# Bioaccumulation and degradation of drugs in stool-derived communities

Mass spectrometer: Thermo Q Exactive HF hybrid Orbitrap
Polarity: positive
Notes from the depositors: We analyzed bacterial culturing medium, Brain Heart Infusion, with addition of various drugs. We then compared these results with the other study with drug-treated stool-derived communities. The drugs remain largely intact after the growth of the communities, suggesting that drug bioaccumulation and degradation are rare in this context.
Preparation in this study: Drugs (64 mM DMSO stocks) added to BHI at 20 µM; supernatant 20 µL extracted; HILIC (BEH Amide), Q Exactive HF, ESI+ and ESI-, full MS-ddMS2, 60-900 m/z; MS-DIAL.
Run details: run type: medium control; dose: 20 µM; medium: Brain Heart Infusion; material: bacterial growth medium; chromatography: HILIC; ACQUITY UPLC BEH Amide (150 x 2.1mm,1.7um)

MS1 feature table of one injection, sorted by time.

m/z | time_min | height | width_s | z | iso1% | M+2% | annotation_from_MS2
227.139 | 0.72 | 4.8e6 | 7 | - | - | - | C11H19N2O3+
79.022 | 0.73 | 1.2e9 | 3 | - | - | - |
102.128 | 0.73 | 8.4e6 | 8 | - | - | - | C6H16N+
193.170 | 0.74 | 9.2e6 | 6 | 1 | 15 | - | C12H21N2+
80.021 | 0.74 | 7.3e6 | 2 | - | - | - |
79.022 | 0.77 | 6.3e8 | 3 | - | - | - |
182.129 | 0.77 | 7.0e6 | 8 | - | - | - | C9H16N3O+
98.060 | 0.77 | 6.8e6 | 4 | - | - | - |
169.076 | 0.77 | 5.7e6 | 4 | - | - | - |
182.985 | 0.78 | 2.4e7 | 16 | 1 | 5 | - |
179.154 | 0.78 | 1.5e7 | 6 | 1 | 12 | - |
314.207 | 0.78 | 1.3e7 | 6 | 1 | 16 | - |
140.071 | 0.80 | 1.1e7 | 7 | 1 | 8 | - | C7H10NO2+
102.128 | 0.80 | 9.3e6 | 5 | - | - | - | C6H16N+
213.139 | 0.80 | 8.4e6 | 6 | 1 | 14 | 13 | C14H17N2+
141.959 | 0.80 | 7.0e6 | 15 | - | - | - |
185.097 | 0.81 | 4.9e6 | 4 | 1 | 11 | - |
165.139 | 0.83 | 2.5e7 | 6 | 1 | 10 | - | C10H17N2+
191.154 | 0.83 | 9.8e6 | 5 | 1 | 14 | - | C12H19N2+
80.025 | 0.83 | 5.7e6 | 3 | - | - | - |
293.113 | 0.83 | 8.0e6 | 4 | - | - | - |
199.123 | 0.85 | 1.1e7 | 6 | 1 | 13 | - | C13H15N2+
250.116 | 0.85 | 7.2e6 | 4 | 1 | 11 | - |
298.097 | 0.85 | 9.8e7 | 6 | 1 | 11 | 4 | 5'-methylthioadenosine, C11H15N5O3S [M+H]+
211.108 | 0.85 | 1.2e7 | 6 | 1 | 12 | 2 | C10H15N2O3+
102.128 | 0.85 | 1.0e7 | 3 | - | - | - | C6H16N+
185.092 | 0.85 | 8.0e6 | 4 | 1 | 10 | - |
157.097 | 0.85 | 6.5e6 | 5 | 1 | 8 | - | C7H13N2O2+
136.062 | 0.86 | 4.8e6 | 6 | 1 | 7 | - | C5H6N5+
151.123 | 0.87 | 3.3e7 | 7 | 1 | 9 | - | C9H15N2+
228.134 | 0.87 | 5.9e7 | 6 | 1 | 11 | - | C10H18N3O3+
762.500 | 0.87 | 6.0e6 | 5 | 1 | 43 | 12 |
213.123 | 0.87 | 5.9e6 | 10 | - | - | - | C10H17N2O3+
83.164 | 0.90 | 5.3e6 | 2 | - | - | - |
748.484 | 0.92 | 3.6e8 | 4 | 1 | 42 | 11 |
185.107 | 0.92 | 1.0e7 | 6 | 1 | 15 | - | C12H13N2+
83.164 | 0.92 | 9.5e6 | 3 | - | - | - |
243.134 | 0.92 | 7.6e6 | 6 | 1 | 17 | - | C11H19N2O4+
83.165 | 0.92 | 5.0e6 | 3 | - | - | - |
81.017 | 0.92 | 7.0e6 | 6 | - | - | - |
